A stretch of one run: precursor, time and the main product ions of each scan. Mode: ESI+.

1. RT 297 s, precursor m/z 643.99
m/z (Th)	rel. int.
179.03	40
182.96	40
294.98	43
381.92	45
387.17	43
416.21	50
455.99	56
482.81	42
577.13	42
602.03	45
641.01	120
642.01	125
643.91	45
644.01	999

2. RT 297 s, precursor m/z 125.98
m/z (Th)	rel. int.
84.97	999
102.98	114
113.54	76
116.53	58
120.99	61

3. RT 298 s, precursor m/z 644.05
m/z (Th)	rel. int.
275.48	40
330.03	42
335.94	40
426.77	45
542.47	41
583.56	48
602.01	49
606.19	45
619.97	47
640.00	48
641.01	253
641.50	55
641.99	63
644.01	999

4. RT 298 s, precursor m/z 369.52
m/z (Th)	rel. int.
247.93	103
276.48	173
297.49	237
297.99	74
306.49	83
307.50	115
318.49	98
328.50	111
337.51	81
338.50	283
339.00	71
347.51	235
348.50	999
357.50	315

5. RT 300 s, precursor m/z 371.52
m/z (Th)	rel. int.
288.48	216
297.49	166
307.49	168
318.99	86
328.50	157
337.50	98
338.50	537
339.00	97
347.51	470
348.50	999
349.00	176
357.51	536
358.01	77
360.01	200

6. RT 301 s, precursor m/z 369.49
m/z (Th)	rel. int.
267.48	127
276.48	121
288.49	246
297.49	271
298.49	200
307.49	139
327.50	155
328.50	293
338.50	321
339.50	175
347.51	414
348.50	999
357.51	678
358.01	180

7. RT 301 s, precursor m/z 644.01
m/z (Th)	rel. int.
123.12	37
156.03	40
247.93	48
299.03	37
315.96	55
447.65	41
566.85	41
602.02	98
607.31	44
622.04	44
628.41	40
641.00	138
643.93	44
644.01	999

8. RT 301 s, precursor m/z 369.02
m/z (Th)	rel. int.
247.94	135
271.93	182
308.49	193
317.49	168
318.50	149
337.50	326
338.50	519
339.00	207
339.50	168
347.51	546
348.01	179
348.50	999
357.51	466
358.02	177

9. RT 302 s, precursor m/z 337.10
m/z (Th)	rel. int.
149.07	104
149.10	61
193.20	67
205.12	56
224.94	53
243.03	83
287.48	99
293.13	67
294.12	91
313.06	59
317.18	53
332.23	75
335.22	104
337.11	999

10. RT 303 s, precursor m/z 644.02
m/z (Th)	rel. int.
475.95	30
500.85	41
512.94	27
581.00	26
598.81	30
602.02	59
603.00	31
639.00	28
641.01	138
641.51	80
641.99	32
643.85	28
643.96	49
644.01	999

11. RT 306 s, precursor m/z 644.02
m/z (Th)	rel. int.
212.05	32
337.24	42
355.24	39
557.95	29
562.01	38
598.63	30
602.03	78
622.02	52
631.00	29
641.01	186
641.49	32
643.92	96
644.01	999
644.37	31

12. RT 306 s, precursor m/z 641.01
m/z (Th)	rel. int.
229.92	398
287.49	244
337.49	382
507.99	260
518.00	430
567.94	276
602.02	609
603.01	260
606.50	276
637.05	292
639.39	260
640.90	260
641.01	999
641.23	284

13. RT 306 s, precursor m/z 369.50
m/z (Th)	rel. int.
230.93	112
289.48	124
297.50	328
297.99	119
307.49	112
328.50	144
337.50	150
338.50	370
339.00	173
339.49	108
347.50	350
348.50	999
349.01	128
357.51	319

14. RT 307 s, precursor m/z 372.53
m/z (Th)	rel. int.
285.50	96
288.49	198
297.49	170
307.49	91
308.49	95
317.50	180
328.50	179
338.50	314
339.00	113
347.51	279
348.50	999
357.51	302
358.00	106
360.01	99

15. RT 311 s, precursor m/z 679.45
m/z (Th)	rel. int.
304.89	39
318.65	37
340.85	36
358.39	44
396.99	36
548.13	45
560.51	35
568.44	40
593.38	33
618.46	41
662.95	35
679.07	37
679.40	79
679.46	999

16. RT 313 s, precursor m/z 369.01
m/z (Th)	rel. int.
247.93	272
276.49	166
297.48	221
307.49	121
328.50	233
337.50	115
338.50	218
339.99	142
347.50	457
348.50	999
350.00	160
357.51	581
358.00	275
360.00	151

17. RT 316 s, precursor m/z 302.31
m/z (Th)	rel. int.
79.06	65
133.93	65
136.94	95
141.10	105
221.19	72
222.88	67
225.91	67
228.97	70
242.00	75
278.01	70
292.99	72
296.01	70
302.22	72
302.31	999

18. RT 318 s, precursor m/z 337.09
m/z (Th)	rel. int.
126.99	41
169.01	37
186.05	48
224.09	52
229.03	37
249.15	49
272.06	60
284.88	41
316.54	40
317.66	41
330.92	114
335.16	48
337.11	999
337.20	98

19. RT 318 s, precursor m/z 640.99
m/z (Th)	rel. int.
99.98	394
229.93	394
247.94	464
250.95	394
260.96	324
333.02	324
350.96	324
413.97	506
517.26	338
540.19	450
542.01	366
570.40	338
602.27	408
641.00	999

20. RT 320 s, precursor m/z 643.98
m/z (Th)	rel. int.
159.10	45
224.99	43
269.94	42
283.03	63
316.61	53
374.25	45
393.97	47
439.98	52
584.89	43
602.02	104
640.96	58
641.00	114
644.01	999
644.20	47

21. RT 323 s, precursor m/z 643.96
m/z (Th)	rel. int.
184.08	87
232.92	87
317.02	106
328.46	94
371.98	103
407.89	85
558.38	94
588.00	100
602.01	344
603.04	81
604.04	115
641.00	142
641.50	127
644.01	999

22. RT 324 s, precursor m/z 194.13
m/z (Th)	rel. int.
135.05	250
136.05	186
157.09	71
161.54	108
163.10	128
190.57	61
194.12	999

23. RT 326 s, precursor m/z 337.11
m/z (Th)	rel. int.
162.92	63
165.96	66
219.02	80
220.99	77
270.07	63
299.00	71
307.51	71
322.94	80
331.22	68
332.22	100
335.15	114
335.21	123
337.07	263
337.11	999

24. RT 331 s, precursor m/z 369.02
m/z (Th)	rel. int.
229.93	121
243.94	210
245.93	129
247.94	143
277.18	126
289.49	159
297.49	337
306.50	126
316.50	113
328.51	231
338.50	460
347.50	401
348.50	999
357.51	522

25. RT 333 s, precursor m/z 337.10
m/z (Th)	rel. int.
111.08	67
147.12	76
235.13	64
269.20	82
277.15	103
277.23	73
300.00	79
317.67	91
321.15	79
335.29	70
336.97	112
337.03	73
337.11	999
337.24	61

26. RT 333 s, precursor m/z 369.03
m/z (Th)	rel. int.
247.93	229
267.48	163
276.49	287
297.49	344
307.96	133
308.00	148
328.15	121
328.50	151
338.50	359
347.51	462
348.50	999
349.02	175
351.96	127
357.51	712

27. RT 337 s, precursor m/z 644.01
m/z (Th)	rel. int.
249.20	45
267.98	54
317.08	45
318.50	42
327.49	46
442.13	42
574.02	45
597.91	56
602.05	42
611.97	43
619.95	42
641.01	114
643.94	89
644.01	999

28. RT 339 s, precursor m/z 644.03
m/z (Th)	rel. int.
171.00	39
173.02	27
210.92	31
279.75	34
524.98	30
570.75	33
585.02	35
602.02	31
607.70	29
641.00	122
641.50	52
642.01	40
643.90	39
644.01	999

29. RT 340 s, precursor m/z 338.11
m/z (Th)	rel. int.
150.07	300
179.95	291
181.01	254
191.91	245
226.89	291
244.94	309
248.85	291
271.08	254
299.07	254
299.58	236
331.21	382
334.08	281
336.20	354
338.11	999

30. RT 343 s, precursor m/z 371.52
m/z (Th)	rel. int.
297.48	96
317.50	86
327.50	89
328.50	289
337.50	134
338.50	471
339.50	111
347.50	123
348.01	74
348.50	999
349.01	90
357.51	341
358.01	102
360.01	116

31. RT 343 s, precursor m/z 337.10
m/z (Th)	rel. int.
168.00	88
197.03	78
201.05	108
212.86	82
223.01	62
242.06	101
250.94	124
254.05	75
258.91	62
304.53	69
313.19	124
313.22	147
336.95	85
337.11	999

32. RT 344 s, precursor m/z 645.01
m/z (Th)	rel. int.
194.95	238
285.92	194
287.15	268
295.16	201
317.06	596
349.50	201
352.92	253
459.99	209
529.46	201
591.48	253
603.03	201
604.19	201
622.02	194
645.01	999

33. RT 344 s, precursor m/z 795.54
m/z (Th)	rel. int.
190.90	58
204.98	58
233.08	64
360.67	62
412.94	84
426.82	62
511.16	58
518.00	75
539.53	80
564.40	58
635.15	62
695.83	64
795.45	71
795.54	999

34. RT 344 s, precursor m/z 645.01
m/z (Th)	rel. int.
280.07	296
281.04	406
291.05	329
317.06	450
371.15	461
542.10	362
549.05	362
549.11	307
574.95	362
577.20	307
582.01	450
605.99	318
613.93	340
645.01	999

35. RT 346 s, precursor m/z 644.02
m/z (Th)	rel. int.
139.04	38
319.92	39
336.20	42
349.22	45
406.40	42
466.38	49
467.25	39
488.40	39
529.25	38
603.05	72
605.98	42
641.00	107
641.50	82
644.01	999

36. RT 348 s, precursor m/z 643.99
m/z (Th)	rel. int.
95.09	85
100.00	80
171.01	110
243.32	118
317.06	175
346.47	74
383.17	77
442.93	98
487.23	69
549.15	100
602.02	108
607.02	82
641.00	123
644.01	999

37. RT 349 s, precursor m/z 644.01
m/z (Th)	rel. int.
207.01	107
317.06	92
355.86	52
384.59	70
457.77	52
460.15	57
488.82	61
523.05	92
534.21	52
568.82	61
640.97	55
641.02	273
643.90	70
644.01	999

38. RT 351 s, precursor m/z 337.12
m/z (Th)	rel. int.
149.14	63
160.99	77
183.04	63
204.92	63
209.95	83
216.60	97
277.11	77
283.06	97
292.20	77
294.95	100
295.02	67
310.91	67
335.20	90
337.11	999

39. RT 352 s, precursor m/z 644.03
m/z (Th)	rel. int.
181.04	93
183.01	88
190.46	77
278.89	74
314.85	82
478.01	107
510.52	82
543.01	137
601.99	131
623.01	110
641.00	123
641.04	85
643.81	79
644.01	999

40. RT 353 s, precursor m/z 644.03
m/z (Th)	rel. int.
180.62	49
198.04	51
313.28	51
317.07	201
325.09	59
503.07	62
537.61	57
551.13	70
556.39	55
568.19	49
602.02	75
641.00	91
641.58	51
644.01	999

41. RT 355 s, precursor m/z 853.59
m/z (Th)	rel. int.
184.07	77
194.30	89
197.10	74
283.01	169
293.91	74
312.88	74
373.22	74
721.60	101
808.01	89
834.84	80
839.51	126
851.11	86
853.46	80
853.60	999

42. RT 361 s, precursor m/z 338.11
m/z (Th)	rel. int.
167.04	157
182.87	193
187.06	178
195.11	214
248.06	186
277.10	207
282.10	150
294.00	186
303.63	150
315.09	214
316.05	207
334.43	257
336.18	150
338.12	999

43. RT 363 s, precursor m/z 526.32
m/z (Th)	rel. int.
88.04	149
106.06	274
339.30	110
341.30	999
342.31	146
354.31	125
421.28	198
422.28	204
441.41	113
479.57	119
482.73	122
491.04	97
508.31	201
526.31	128

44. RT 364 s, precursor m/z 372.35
m/z (Th)	rel. int.
243.94	125
276.49	156
288.48	125
297.49	365
317.49	122
327.50	153
337.50	177
338.50	261
339.00	177
347.50	324
348.51	999
354.34	127
355.96	139
357.49	463

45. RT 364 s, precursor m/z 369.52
m/z (Th)	rel. int.
109.11	181
276.49	168
286.50	159
288.48	260
297.49	327
298.49	174
307.51	263
328.50	162
337.50	225
338.50	361
347.50	273
348.50	999
349.45	155
357.51	390

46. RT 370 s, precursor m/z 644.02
m/z (Th)	rel. int.
155.01	53
156.99	59
164.99	51
232.05	59
276.14	50
298.32	55
317.06	121
506.61	79
554.97	50
573.42	48
616.06	97
624.60	48
643.93	62
644.01	999

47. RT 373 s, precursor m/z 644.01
m/z (Th)	rel. int.
108.34	65
132.23	80
200.94	91
207.01	119
366.84	75
457.89	96
463.32	75
602.04	166
622.02	80
640.42	73
640.97	67
643.91	96
643.95	189
644.01	999

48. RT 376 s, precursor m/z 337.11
m/z (Th)	rel. int.
83.09	74
137.01	74
150.01	103
191.11	65
227.09	98
248.90	47
267.08	95
269.08	53
296.19	62
297.44	50
309.88	74
328.92	136
331.22	98
337.11	999

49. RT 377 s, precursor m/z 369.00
m/z (Th)	rel. int.
120.98	118
131.98	111
229.92	159
264.49	131
279.49	131
302.12	135
307.49	170
328.42	128
338.50	380
347.51	356
348.45	149
348.51	999
349.00	107
357.51	290

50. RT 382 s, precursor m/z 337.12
m/z (Th)	rel. int.
135.09	53
180.99	50
196.95	56
206.93	64
219.13	78
231.88	50
237.09	59
256.10	56
279.16	84
297.50	67
299.00	56
318.08	53
337.11	999
337.16	131

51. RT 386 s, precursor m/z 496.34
m/z (Th)	rel. int.
119.00	90
143.98	80
157.10	83
278.15	103
313.27	189
314.27	113
326.27	83
380.88	86
436.04	116
441.18	83
471.19	83
472.16	106
494.83	90
496.33	999

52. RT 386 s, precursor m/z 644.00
m/z (Th)	rel. int.
83.09	76
84.74	103
286.38	64
331.03	70
444.90	79
510.76	76
536.98	70
538.75	67
541.76	70
593.05	73
622.98	76
643.68	67
643.88	114
644.01	999

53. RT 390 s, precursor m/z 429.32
m/z (Th)	rel. int.
95.10	153
157.09	128
170.90	73
289.18	83
336.91	121
352.01	83
371.17	90
378.09	87
388.03	73
390.21	97
392.08	80
426.83	90
429.23	135
429.32	999

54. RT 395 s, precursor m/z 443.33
m/z (Th)	rel. int.
142.95	91
176.89	73
220.99	70
241.16	91
258.93	85
311.11	82
336.18	85
402.81	70
411.19	106
419.06	73
420.52	88
438.19	97
443.19	82
443.34	999

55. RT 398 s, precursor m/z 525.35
m/z (Th)	rel. int.
88.05	184
106.05	97
111.03	100
152.80	94
191.00	100
242.05	110
341.31	999
342.30	97
380.72	130
393.02	127
408.87	164
421.27	224
508.30	127
525.34	411

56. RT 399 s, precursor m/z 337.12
m/z (Th)	rel. int.
81.08	68
134.07	65
151.03	56
212.83	62
247.93	65
251.93	82
260.25	107
273.02	113
279.07	59
280.13	56
286.88	79
331.21	65
337.02	73
337.10	999

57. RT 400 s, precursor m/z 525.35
m/z (Th)	rel. int.
106.06	139
177.12	107
214.91	93
246.23	91
262.92	83
269.16	115
339.28	152
341.31	999
342.31	120
354.31	184
421.28	182
507.70	93
523.35	110
525.35	927

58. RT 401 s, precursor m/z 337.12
m/z (Th)	rel. int.
99.05	66
144.63	73
164.85	63
204.93	101
225.86	85
245.01	145
250.94	63
269.97	76
289.88	70
293.00	57
310.91	57
328.98	76
337.04	92
337.10	999

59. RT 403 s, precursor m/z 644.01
m/z (Th)	rel. int.
158.91	69
291.92	72
335.28	63
355.17	69
365.13	69
519.01	63
529.04	66
534.30	129
556.93	69
599.00	110
635.29	66
641.91	74
643.87	63
644.01	999

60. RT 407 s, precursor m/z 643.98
m/z (Th)	rel. int.
100.95	89
170.91	66
196.04	77
207.01	74
236.99	84
244.77	69
326.91	74
413.31	110
488.01	64
568.25	64
572.99	64
641.50	79
643.95	79
644.01	999

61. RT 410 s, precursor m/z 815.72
m/z (Th)	rel. int.
99.09	33
125.00	92
184.08	999
185.08	77
258.47	43
264.21	32
277.22	40
308.30	65
469.11	38
552.54	193
553.54	43
812.47	33
813.69	93
815.71	143

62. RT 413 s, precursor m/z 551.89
m/z (Th)	rel. int.
86.10	999
88.04	940
96.28	852
116.08	940
214.89	617
221.15	793
250.90	676
329.95	558
378.97	646
396.87	558
418.87	911
493.15	558
549.83	705
551.63	911

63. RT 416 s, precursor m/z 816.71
m/z (Th)	rel. int.
167.15	29
184.08	999
185.07	37
185.08	40
238.24	25
283.02	27
362.87	38
489.25	30
490.91	31
510.99	28
545.24	31
552.55	54
813.70	53
816.70	127

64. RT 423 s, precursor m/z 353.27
m/z (Th)	rel. int.
78.02	83
189.08	92
198.18	68
218.92	77
310.31	86
311.45	77
313.28	131
331.31	247
332.31	220
349.93	65
351.20	74
353.10	83
353.26	999
353.31	128

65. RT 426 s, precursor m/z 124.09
m/z (Th)	rel. int.
105.04	82
106.08	50
118.52	79
124.09	999

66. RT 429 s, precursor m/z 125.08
m/z (Th)	rel. int.
83.07	104
84.05	120
84.96	161
100.03	99
102.98	114
115.97	146
125.09	999

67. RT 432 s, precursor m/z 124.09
m/z (Th)	rel. int.
97.06	51
99.95	43
100.96	43
124.09	999

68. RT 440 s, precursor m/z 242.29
m/z (Th)	rel. int.
83.08	49
132.07	54
184.89	113
205.54	103
225.11	49
233.47	103
242.29	999

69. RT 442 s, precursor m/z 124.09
m/z (Th)	rel. int.
116.98	62
123.95	68
124.00	48
124.06	74
124.09	999
124.43	57

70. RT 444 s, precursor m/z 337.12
m/z (Th)	rel. int.
135.12	84
140.96	66
226.95	69
234.90	87
304.31	69
309.06	96
310.00	75
336.74	78
336.96	90
337.06	99
337.11	999
337.23	69

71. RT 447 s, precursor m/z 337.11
m/z (Th)	rel. int.
80.95	129
139.12	75
223.02	54
225.04	64
227.21	61
277.26	64
303.65	81
308.95	85
337.05	75
337.11	999
337.18	54

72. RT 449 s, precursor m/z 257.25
m/z (Th)	rel. int.
82.95	141
85.07	191
85.11	90
89.07	197
97.03	82
97.07	101
103.08	160
110.01	98
117.09	93
135.12	104
169.12	141
173.16	129
199.17	84
257.25	999

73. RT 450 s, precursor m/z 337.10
m/z (Th)	rel. int.
111.12	55
172.09	61
184.89	70
204.87	58
232.42	61
239.10	61
252.14	55
265.14	79
306.67	111
313.21	70
331.06	73
332.22	114
337.11	999
337.28	84

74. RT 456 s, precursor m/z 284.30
m/z (Th)	rel. int.
80.96	190
85.07	80
102.09	90
152.02	53
158.16	87
169.09	77
217.09	74
236.88	63
241.88	94
265.27	57
281.37	63
284.30	999

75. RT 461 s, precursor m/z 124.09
m/z (Th)	rel. int.
83.07	94
107.07	77
115.97	74
116.98	162
118.97	62
123.89	88
124.05	121
124.09	999

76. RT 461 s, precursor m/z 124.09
m/z (Th)	rel. int.
83.06	59
100.45	75
107.06	45
115.97	43
116.98	152
123.96	48
124.07	69
124.09	999

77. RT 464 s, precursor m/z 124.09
m/z (Th)	rel. int.
123.10	205
123.91	47
124.09	999

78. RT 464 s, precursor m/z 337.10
m/z (Th)	rel. int.
104.05	89
133.23	89
141.07	76
186.89	120
205.00	89
236.10	69
247.25	76
292.91	79
296.16	69
304.30	65
336.83	58
337.01	82
337.10	999
337.17	72

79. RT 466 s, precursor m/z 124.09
m/z (Th)	rel. int.
79.06	37
116.97	72
123.97	37
124.09	999
124.15	32

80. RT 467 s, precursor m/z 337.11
m/z (Th)	rel. int.
107.06	105
169.04	90
213.02	74
254.10	65
277.14	49
279.12	65
291.99	87
296.54	53
308.90	65
336.89	53
337.04	84
337.10	999
337.20	59
337.31	59

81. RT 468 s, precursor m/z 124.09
m/z (Th)	rel. int.
84.97	18
101.96	33
115.98	25
116.98	18
124.09	999

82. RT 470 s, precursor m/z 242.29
m/z (Th)	rel. int.
83.09	107
115.97	68
242.14	49
242.24	49
242.28	999

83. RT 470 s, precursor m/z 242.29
m/z (Th)	rel. int.
85.11	52
99.12	57
107.97	60
156.89	50
182.90	45
184.89	40
186.03	40
233.91	82
235.88	40
238.88	57
242.25	115
242.29	999

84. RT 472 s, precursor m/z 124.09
m/z (Th)	rel. int.
84.05	38
102.96	53
107.05	68
109.04	26
116.98	45
124.01	46
124.04	36
124.09	999

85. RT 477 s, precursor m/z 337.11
m/z (Th)	rel. int.
80.95	150
164.91	55
190.90	73
220.88	70
292.08	55
297.29	52
310.91	82
314.88	79
326.91	67
332.17	70
335.12	70
337.04	52
337.10	999
337.24	55

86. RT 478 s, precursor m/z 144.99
m/z (Th)	rel. int.
85.04	126
89.06	73
116.97	87
121.97	999
135.98	79
144.99	168

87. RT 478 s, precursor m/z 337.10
m/z (Th)	rel. int.
181.03	55
184.89	66
209.12	90
219.87	55
224.61	59
275.27	59
308.91	100
312.81	69
337.11	999
337.17	100
337.24	55

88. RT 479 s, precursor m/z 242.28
m/z (Th)	rel. int.
80.95	52
85.11	111
160.91	59
168.06	54
174.92	41
184.89	70
197.99	61
242.13	39
242.29	999
242.62	66

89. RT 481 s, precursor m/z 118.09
m/z (Th)	rel. int.
87.53	42
93.96	26
104.94	29
117.97	62
118.09	999
118.13	79

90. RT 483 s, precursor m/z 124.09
m/z (Th)	rel. int.
83.07	72
120.98	37
124.05	55
124.06	35
124.09	999
124.13	57

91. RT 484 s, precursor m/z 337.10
m/z (Th)	rel. int.
128.96	54
162.91	66
200.95	35
336.77	50
336.97	70
337.11	999
337.17	60

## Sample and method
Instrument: impact
Method: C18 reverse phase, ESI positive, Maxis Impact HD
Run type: blank
Title: Malawi Legume Study
Repository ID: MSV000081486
